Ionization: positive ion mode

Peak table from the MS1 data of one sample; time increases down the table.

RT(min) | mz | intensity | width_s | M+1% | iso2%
17.37 | 158.968 | 2.6e1 | 6 | - | -
17.37 | 548.512 | 2.6e1 | 6 | - | -
17.37 | 591.554 | 1.6e1 | 7 | - | -
17.37 | 658.628 | 1.5e1 | 2 | - | -
17.37 | 331.209 | 1.0e1 | 3 | - | -
17.37 | 271.179 | 8.1e0 | 5 | - | -
17.37 | 865.628 | 5.7e0 | 3 | - | -
17.38 | 273.167 | 4.3e1 | 15 | - | -
17.38 | 638.660 | 2.2e1 | 7 | - | -
17.38 | 170.099 | 1.2e1 | 8 | - | -
17.38 | 497.463 | 7.1e0 | 5 | - | -
17.39 | 355.288 | 2.4e1 | 6 | - | -
17.39 | 510.502 | 1.9e1 | 9 | - | -
17.39 | 443.338 | 2.9e1 | 4 | - | -
17.39 | 526.526 | 2.6e1 | 6 | - | -
17.39 | 581.587 | 2.1e1 | 3 | - | -
17.39 | 565.547 | 2.1e1 | 4 | - | -
17.39 | 635.636 | 2.0e1 | 4 | - | -
17.39 | 609.608 | 1.6e1 | 8 | - | -
17.40 | 634.617 | 3.4e1 | 7 | - | -
17.40 | 217.103 | 2.3e1 | 4 | - | -
17.40 | 508.488 | 1.8e1 | 5 | - | -
17.41 | 226.950 | 3.6e1 | 6 | - | -
17.41 | 554.554 | 3.5e1 | 7 | - | -
17.41 | 604.570 | 2.9e1 | 5 | - | -
17.41 | 577.553 | 1.6e1 | 4 | - | -
17.41 | 112.087 | 1.2e1 | 6 | - | -
17.41 | 407.343 | 8.0e0 | 7 | - | -
17.42 | 592.573 | 3.3e1 | 3 | - | -
17.42 | 507.455 | 1.1e1 | 4 | - | -
17.43 | 582.599 | 3.4e1 | 3 | - | -
17.43 | 622.632 | 3.2e1 | 10 | - | -
17.43 | 602.555 | 2.5e1 | 7 | - | -
17.43 | 129.990 | 2.3e1 | 9 | - | -
17.43 | 531.379 | 1.9e1 | 4 | - | -
17.43 | 331.215 | 1.8e1 | 3 | - | -
17.43 | 549.506 | 1.1e1 | 8 | - | -
17.44 | 580.580 | 3.6e1 | 7 | - | -
17.44 | 413.268 | 2.4e1 | 4 | - | -
17.44 | 688.670 | 1.6e1 | 4 | - | -
17.44 | 521.477 | 1.5e1 | 4 | - | -
17.44 | 173.080 | 1.2e1 | 5 | - | -
17.44 | 510.486 | 2.0e1 | 4 | - | -
17.44 | 515.415 | 7.6e0 | 3 | - | -
17.44 | 228.191 | 6.1e0 | 4 | - | -
17.45 | 182.193 | 3.1e1 | 4 | - | -
17.45 | 538.525 | 2.9e1 | 4 | - | -
17.45 | 607.606 | 2.0e1 | 5 | - | -
17.45 | 229.141 | 1.7e1 | 9 | - | -
17.45 | 492.461 | 1.1e1 | 7 | - | -
17.45 | 112.017 | 5.1e0 | 6 | - | -
17.46 | 217.109 | 3.0e1 | 3 | - | -
17.46 | 550.526 | 3.0e1 | 6 | - | -
17.46 | 564.556 | 2.7e1 | 5 | - | -
17.46 | 574.532 | 1.9e1 | 7 | - | -
17.46 | 637.627 | 1.8e1 | 10 | - | -
17.46 | 393.305 | 1.5e1 | 6 | - | -
17.46 | 257.134 | 1.3e1 | 5 | - | -
17.46 | 734.736 | 8.6e0 | 6 | - | -
17.47 | 595.613 | 2.4e1 | 4 | - | -
17.47 | 630.591 | 2.4e1 | 4 | - | -
17.47 | 498.486 | 1.2e1 | 8 | - | -
17.47 | 257.145 | 1.1e1 | 4 | - | -
17.48 | 552.546 | 3.6e1 | 8 | - | -
17.48 | 634.626 | 3.4e1 | 9 | - | -
17.48 | 413.275 | 2.7e1 | 4 | - | -
17.48 | 546.491 | 2.1e1 | 6 | - | -
17.48 | 551.539 | 1.3e1 | 5 | - | -
17.48 | 111.017 | 1.2e1 | 9 | - | -
17.48 | 511.511 | 7.2e0 | 5 | - | -
17.49 | 650.650 | 3.3e1 | 4 | - | -
17.49 | 590.568 | 3.3e1 | 8 | - | -
17.49 | 604.583 | 3.1e1 | 9 | - | -
17.49 | 226.954 | 3.0e1 | 8 | - | -
17.49 | 331.209 | 1.4e1 | 5 | - | -
17.49 | 236.974 | 1.4e1 | 5 | - | -
17.50 | 636.642 | 3.4e1 | 8 | - | -
17.50 | 158.966 | 2.3e1 | 5 | - | -
17.50 | 102.090 | 1.6e1 | 5 | - | -
17.50 | 628.569 | 1.5e1 | 4 | - | -
17.50 | 149.931 | 1.1e1 | 5 | - | -
17.50 | 173.084 | 1.1e1 | 6 | - | -
17.50 | 619.441 | 6.8e0 | 4 | - | -
17.50 | 566.562 | 3.9e1 | 15 | - | -
17.50 | 562.531 | 2.7e1 | 15 | - | -
17.50 | 548.525 | 2.2e1 | 6 | - | -
17.50 | 652.625 | 1.9e1 | 6 | - | -
17.50 | 614.528 | 1.9e1 | 3 | - | -
17.50 | 141.956 | 1.9e1 | 4 | - | -
17.50 | 541.429 | 1.0e1 | 5 | - | -
17.50 | 136.015 | 9.1e0 | 4 | - | -
17.51 | 596.614 | 3.2e1 | 11 | - | -
17.51 | 504.462 | 1.1e1 | 8 | - | -
17.51 | 659.644 | 1.1e1 | 8 | - | -
17.52 | 606.595 | 4.2e1 | 16 | - | -
17.52 | 406.333 | 1.7e1 | 3 | - | -
17.52 | 532.475 | 1.3e1 | 6 | - | -
17.52 | 111.021 | 1.2e1 | 6 | - | -
17.52 | 702.689 | 1.1e1 | 3 | - | -
17.53 | 602.545 | 3.6e1 | 4 | - | -
